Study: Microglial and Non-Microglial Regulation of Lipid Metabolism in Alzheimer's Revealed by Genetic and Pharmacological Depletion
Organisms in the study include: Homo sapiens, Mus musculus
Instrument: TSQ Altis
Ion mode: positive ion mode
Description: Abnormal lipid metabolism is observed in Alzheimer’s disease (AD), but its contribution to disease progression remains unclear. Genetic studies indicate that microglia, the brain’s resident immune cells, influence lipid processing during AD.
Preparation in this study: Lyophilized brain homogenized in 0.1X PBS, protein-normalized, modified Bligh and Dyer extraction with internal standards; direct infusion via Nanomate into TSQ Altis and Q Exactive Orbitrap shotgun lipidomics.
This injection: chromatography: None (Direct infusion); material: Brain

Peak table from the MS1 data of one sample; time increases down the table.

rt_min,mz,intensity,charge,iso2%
0.90,660.1,1.5e5,-,-
0.90,917.1,1.3e5,1,-
0.90,518.5,1.2e5,-,-
0.90,611.5,1.2e5,-,-
0.90,900.8,1.2e5,-,-
0.90,609.9,1.1e5,-,-
0.90,641.4,2.7e5,-,-
0.90,640.9,2.7e5,-,-
0.90,644.0,2.6e5,-,-
0.90,588.1,1.9e5,-,-
0.90,716.8,1.4e5,-,-
0.90,582.3,1.3e5,-,-
0.90,923.3,1.3e5,-,-
0.90,686.7,1.2e5,-,-
0.90,886.0,1.1e5,-,-
0.90,983.5,1.1e5,-,-
0.91,579.2,2.2e5,-,-
0.91,707.5,2.0e5,-,-
0.91,652.2,1.9e5,-,-
0.91,874.9,1.8e5,1,-
0.91,574.5,1.8e5,-,-
0.91,864.5,1.8e5,-,-
0.91,513.8,1.3e5,-,-
0.91,662.1,1.1e5,-,-
0.91,719.1,1.1e5,-,-
0.91,964.0,9.0e4,-,-
0.92,521.7,2.6e5,-,-
0.92,820.7,1.8e5,-,-
0.92,727.5,1.6e5,-,-
0.92,690.4,1.5e5,-,-
0.92,554.2,1.5e5,-,-
0.92,552.4,1.4e5,-,-
0.92,980.8,8.4e4,-,-
0.93,994.2,2.8e5,1,-
0.93,870.0,9.3e4,-,-
0.93,960.1,9.1e4,-,-
0.93,536.4,9.0e4,-,-
0.94,915.3,2.0e5,-,-
0.94,841.3,1.9e5,-,-
0.94,914.0,1.9e5,-,-
0.94,594.7,1.5e5,-,-
0.94,839.1,1.2e5,-,-
0.94,883.0,1.1e5,-,-
0.94,641.7,8.1e4,-,-
0.95,624.8,2.1e5,-,-
0.95,598.8,1.8e5,-,-
0.95,563.2,1.7e5,-,-
0.95,963.1,1.5e5,-,-
0.95,520.4,1.3e5,-,-
0.95,953.0,6.4e4,-,-
0.95,570.7,1.9e5,1,-
0.95,574.1,1.6e5,-,-
0.95,589.3,1.6e5,-,-
0.95,560.8,1.5e5,-,-
0.95,551.7,1.4e5,-,-
0.95,832.2,1.3e5,-,-
0.95,995.7,1.2e5,-,-
0.95,944.1,1.2e5,-,-
0.95,603.9,1.2e5,-,-
0.95,854.9,9.6e4,-,-
0.96,583.3,2.3e5,-,-
0.96,596.0,1.6e5,-,-
0.96,508.0,1.5e5,-,-
0.96,582.0,1.2e5,-,-
0.96,585.9,1.2e5,-,-
0.96,568.1,1.1e5,-,-
0.97,573.1,2.3e5,-,-
0.97,507.0,1.8e5,-,-
0.97,868.2,1.6e5,-,-
0.97,510.5,1.5e5,-,-
0.97,555.1,1.0e5,-,-
0.98,716.4,1.7e5,-,-
0.98,700.1,1.5e5,-,-
0.98,731.7,1.4e5,-,-
0.98,567.5,1.4e5,-,-
0.98,511.4,1.3e5,-,-
0.98,979.2,1.0e5,-,-
0.98,514.2,9.5e4,-,-
0.99,508.4,2.1e5,-,-
0.99,500.4,1.9e5,-,-
0.99,732.8,1.5e5,-,-
0.99,842.2,1.4e5,-,-
0.99,561.5,9.4e4,-,-
1.00,683.7,1.2e5,-,-
5.02,727.1,2.4e5,-,-
5.02,646.0,2.2e5,-,-
5.02,989.2,2.0e5,-,-
5.02,887.5,2.0e5,-,-
5.02,983.2,1.3e5,-,-
5.03,751.3,2.7e5,-,-
5.03,829.0,2.6e5,-,-
5.03,658.7,2.5e5,-,-
5.03,608.1,2.4e5,-,-
5.03,656.4,2.4e5,-,-
5.03,661.6,2.4e5,-,-
5.03,936.7,2.3e5,-,-
5.03,621.8,2.3e5,-,-
5.03,906.7,2.3e5,1,-
5.03,927.3,2.2e5,-,-
5.03,971.7,2.1e5,-,-
5.03,993.5,2.1e5,-,-
5.04,858.5,2.9e5,-,-
5.04,837.3,2.8e5,-,-
5.04,982.8,2.5e5,1,-
5.04,962.3,2.5e5,-,-
5.04,643.7,2.4e5,-,-
5.04,628.0,2.2e5,-,-
5.04,919.0,2.0e5,-,-
5.04,862.9,1.9e5,-,-
5.04,910.9,1.5e5,-,-
5.06,859.5,2.8e5,-,-
5.06,686.5,2.7e5,-,-
5.06,898.2,2.7e5,-,-
5.06,958.8,2.6e5,-,-
5.06,955.8,2.2e5,-,-
5.06,882.0,2.2e5,-,-
5.06,965.8,2.2e5,-,-
5.06,981.5,2.2e5,-,-
5.06,980.3,2.1e5,-,-
5.06,970.8,2.1e5,-,-
5.06,662.1,2.1e5,-,-
5.06,749.9,2.0e5,-,-
5.06,934.1,2.0e5,-,-
5.06,964.4,1.9e5,-,-
5.06,650.7,1.5e5,-,-
5.07,617.6,2.7e5,-,-
5.07,927.6,2.6e5,-,-
5.07,600.8,2.6e5,-,-
5.07,895.1,2.5e5,1,-
5.07,714.1,2.5e5,-,-
5.07,883.8,2.5e5,-,-
5.07,991.1,2.4e5,-,-
5.07,957.2,2.0e5,1,-
5.07,994.9,1.9e5,-,-
5.07,744.2,1.8e5,-,-
5.08,686.1,2.8e5,-,-
5.08,940.7,2.8e5,-,-
5.08,941.5,2.8e5,-,-
5.08,914.7,2.6e5,1,-
5.08,908.6,2.5e5,-,-
5.08,873.2,2.3e5,-,-
5.08,986.4,2.3e5,-,-
5.08,971.2,2.2e5,-,-
5.08,924.3,2.2e5,-,-
5.08,672.0,2.1e5,-,-
5.08,703.8,2.1e5,-,-
5.08,990.1,2.0e5,-,-
5.10,912.6,2.7e5,-,-
5.10,962.6,2.6e5,-,-
5.10,933.4,2.5e5,-,-
5.10,918.5,2.5e5,-,-
5.10,615.7,1.9e5,-,-
5.10,877.8,1.9e5,-,-
5.10,974.5,1.9e5,-,-
5.11,882.7,2.8e5,-,-
5.11,858.8,2.7e5,-,-
5.11,873.9,2.6e5,-,-
5.11,707.8,2.6e5,-,-
5.11,714.6,2.5e5,-,-
5.11,969.6,2.3e5,-,-
5.11,983.5,2.2e5,-,-
5.11,993.8,1.8e5,-,-
5.12,717.7,2.8e5,-,-
5.12,863.3,2.7e5,-,-
5.12,746.9,2.7e5,-,-
5.12,629.0,2.6e5,-,-
5.12,940.3,2.4e5,-,-
5.12,866.0,2.4e5,-,-
5.12,664.3,2.3e5,-,-
5.12,975.3,2.3e5,-,-
5.12,977.0,1.8e5,-,-
5.14,907.3,2.5e5,-,-
5.14,927.0,2.5e5,-,-
5.14,893.4,2.4e5,-,-
5.14,955.0,2.3e5,-,-
5.14,998.2,1.9e5,-,-
5.15,622.2,2.7e5,-,-
5.15,677.1,2.7e5,-,-
5.15,922.7,2.7e5,-,-
5.15,703.3,2.7e5,-,-
5.15,971.6,2.6e5,-,-
5.15,684.9,2.4e5,-,-
5.15,906.0,2.3e5,-,-
5.15,977.5,2.2e5,-,-
5.15,656.7,2.2e5,-,-
5.15,956.9,2.1e5,-,-
5.15,979.0,2.0e5,-,-
5.15,992.2,1.9e5,1,-
5.16,922.1,2.8e5,-,-
5.16,884.5,2.8e5,-,-
5.16,610.7,2.6e5,-,-
5.16,937.3,2.4e5,-,-
5.16,662.4,2.3e5,-,-
5.18,732.7,2.7e5,-,-
5.19,846.0,2.6e5,-,-
5.19,940.7,2.5e5,-,-
5.19,934.5,2.0e5,-,-
5.19,963.1,2.0e5,-,-
5.19,981.8,1.8e5,-,-
5.20,619.9,2.8e5,-,-
5.20,906.4,2.6e5,-,-
5.20,953.8,2.4e5,-,-
5.20,970.1,2.3e5,-,-
5.20,995.2,2.2e5,-,-
5.22,861.9,2.6e5,-,-
5.22,963.6,2.4e5,-,-
5.22,952.7,1.9e5,-,-
5.23,894.5,2.7e5,-,-
5.23,660.0,2.7e5,-,-
5.23,721.5,2.5e5,-,-
5.23,925.8,2.4e5,-,-
5.23,920.4,2.4e5,-,-
5.23,805.9,2.3e5,-,-
5.24,905.3,2.8e5,-,-
5.24,857.0,2.8e5,-,-
5.24,720.4,2.6e5,-,-
5.24,706.8,2.5e5,-,-
5.24,926.4,2.4e5,-,-
5.24,998.6,2.4e5,1,-
5.26,990.6,2.7e5,-,-
5.26,987.3,2.7e5,1,-
5.26,885.2,2.7e5,-,-
5.26,934.2,2.4e5,-,-
5.26,976.6,2.1e5,-,-
5.26,907.6,2.1e5,1,-
5.26,974.9,1.9e5,-,-
5.27,871.5,2.6e5,-,-
5.27,984.6,2.6e5,-,-
5.27,923.5,2.3e5,-,-
5.27,658.7,2.2e5,-,-
5.28,664.6,2.8e5,-,-
5.28,729.6,2.8e5,-,-
5.28,690.4,2.8e5,-,-
5.28,641.7,2.6e5,-,-
5.28,829.8,2.6e5,-,-
5.28,962.2,2.5e5,-,-
5.28,979.4,2.0e5,-,-
5.30,703.1,2.7e5,-,-
5.30,884.8,2.7e5,-,-
5.30,895.0,2.5e5,-,-
5.30,957.3,2.4e5,-,-
5.30,624.5,1.9e5,-,-
5.31,994.1,2.8e5,-,-
5.31,881.1,2.6e5,-,-
5.31,924.7,2.6e5,-,-
5.31,991.6,2.5e5,-,-
5.31,959.7,2.5e5,-,-
5.31,614.7,2.3e5,-,-
5.31,975.3,1.6e5,-,-
5.32,672.9,2.7e5,-,-
5.32,939.7,2.6e5,-,-
5.32,920.0,2.4e5,-,-
5.32,895.7,2.4e5,-,-
5.32,934.4,2.3e5,-,-
5.34,654.6,2.8e5,-,-
5.34,924.5,2.4e5,-,-
5.34,982.6,2.2e5,-,-
5.34,933.3,2.1e5,-,-
5.35,898.6,2.7e5,-,-
5.35,863.8,2.5e5,-,-
5.35,923.2,2.3e5,1,-
5.36,902.8,2.8e5,-,-
5.36,634.4,2.8e5,-,-
5.36,718.3,2.6e5,-,-
5.36,939.1,2.5e5,-,-
5.36,660.1,2.4e5,-,-
5.36,907.3,2.0e5,-,-
5.38,971.8,2.5e5,-,-
5.38,935.5,2.2e5,-,-
5.38,955.0,2.1e5,-,-
5.39,868.4,2.8e5,-,-
5.39,989.0,2.2e5,-,-
5.39,751.9,2.2e5,-,-
5.40,966.0,2.5e5,-,-
5.40,621.9,2.2e5,-,-
5.40,713.7,2.0e5,-,-
5.42,898.3,2.7e5,-,-
5.42,646.6,2.7e5,-,-
5.42,690.2,2.6e5,-,-
5.42,720.1,2.6e5,-,-
5.42,896.9,2.6e5,-,-
5.42,989.9,2.3e5,-,-
5.42,891.8,1.9e5,-,-
5.42,886.1,1.9e5,-,-
5.43,642.9,2.7e5,-,-
5.43,600.8,2.6e5,-,-
5.43,612.8,2.5e5,-,-
5.43,975.7,2.5e5,-,-
5.43,925.3,2.5e5,-,-
5.43,846.9,2.4e5,-,-
5.43,705.1,2.1e5,-,-
5.43,997.0,1.5e5,-,-
5.44,937.5,2.7e5,-,-
5.44,889.1,2.7e5,-,-
5.44,615.9,2.4e5,-,-
5.44,975.9,2.3e5,-,-
5.44,972.5,2.2e5,-,-
5.44,715.8,2.2e5,-,-
5.44,959.3,2.1e5,1,-
5.46,762.0,2.8e5,-,-
5.46,968.1,2.7e5,-,-
5.46,664.3,2.4e5,-,-
5.46,836.3,2.4e5,-,-
5.46,907.6,2.3e5,-,-
5.46,888.1,2.3e5,-,-
5.46,871.2,2.2e5,-,-
5.47,891.4,2.8e5,-,-
5.47,985.6,2.7e5,1,-
5.47,900.7,2.7e5,-,-
5.47,823.2,2.7e5,-,-
5.47,970.0,2.2e5,-,-
5.48,702.1,2.8e5,-,-
5.48,964.6,2.7e5,-,-
5.48,684.8,2.7e5,-,-
5.48,974.9,2.7e5,-,-
5.48,643.9,2.6e5,-,-
5.48,915.9,2.5e5,-,-
5.48,918.5,2.5e5,-,-
5.48,956.5,2.4e5,-,-
5.48,981.5,2.4e5,-,-
5.50,873.0,2.7e5,-,-
5.50,922.3,2.7e5,-,-
5.50,915.4,2.7e5,-,-
5.50,697.8,2.7e5,-,-
5.50,983.8,2.6e5,-,-
5.50,856.0,2.6e5,-,-
5.50,627.9,2.5e5,-,-
5.50,864.8,2.4e5,-,-
5.50,954.6,2.3e5,-,-
5.50,905.8,2.2e5,-,-
5.50,907.9,1.9e5,-,-
5.51,872.6,2.8e5,-,-
5.51,875.4,2.7e5,-,-
5.51,714.1,2.7e5,-,-
5.51,936.9,2.7e5,-,-
5.51,720.4,2.6e5,-,-
5.51,899.9,2.5e5,-,-
5.51,963.1,2.5e5,-,-
5.52,884.6,2.9e5,-,-
5.52,911.8,2.5e5,-,-
5.52,938.7,2.4e5,-,-
5.52,970.9,2.1e5,-,-
5.54,821.0,2.8e5,-,-
5.54,960.9,2.7e5,-,-
5.54,890.1,2.5e5,-,-
5.54,932.1,2.1e5,-,-
5.55,623.9,2.8e5,-,-
5.55,920.2,2.6e5,-,-
5.55,934.3,2.1e5,-,-
5.55,991.7,2.0e5,-,-
5.56,912.7,2.7e5,-,-
5.56,887.3,2.3e5,-,-
5.56,978.4,2.3e5,-,-
5.56,991.0,2.1e5,-,-
5.56,977.3,2.0e5,-,-
5.56,879.8,1.8e5,-,-
5.56,917.2,1.4e5,-,-
5.58,872.0,2.6e5,-,-
5.58,950.1,2.6e5,-,-
5.58,972.3,2.3e5,-,-
5.58,995.6,2.3e5,-,-
5.59,860.1,2.7e5,-,-
5.59,896.0,2.7e5,-,-
5.59,823.8,1.9e5,-,-
5.60,615.6,2.7e5,-,-
5.60,955.2,2.5e5,-,-
5.60,891.1,2.2e5,-,-
5.62,714.0,2.5e5,-,-
5.62,867.0,2.4e5,-,-
5.62,953.9,2.2e5,-,-
5.62,987.2,2.0e5,-,-
5.63,965.5,2.7e5,-,-
5.63,976.8,2.6e5,-,-
5.63,853.1,2.3e5,-,-
5.63,924.1,2.2e5,-,-
5.63,979.0,2.1e5,-,-
5.64,707.0,2.8e5,-,-
5.64,989.8,2.8e5,-,-
5.64,613.6,2.8e5,-,-
5.64,677.7,2.3e5,-,-
5.66,706.2,2.8e5,-,-
5.66,936.4,2.6e5,-,-
5.66,895.1,2.5e5,-,-
5.66,733.2,2.4e5,-,-
5.66,934.6,2.4e5,-,-
5.66,918.9,2.2e5,-,-
5.67,965.0,2.6e5,-,-
5.67,949.6,2.6e5,-,-
5.67,987.5,2.5e5,-,-
5.67,887.7,2.5e5,-,-
5.67,856.3,2.3e5,-,-
5.68,601.6,2.5e5,-,-
5.68,715.8,2.3e5,-,-
5.68,997.9,2.2e5,-,-
5.70,671.8,2.8e5,-,-
5.70,620.9,2.8e5,-,-
5.70,658.1,2.8e5,-,-
5.70,957.3,2.7e5,-,-
5.70,988.7,2.6e5,-,-
5.71,847.7,2.8e5,-,-
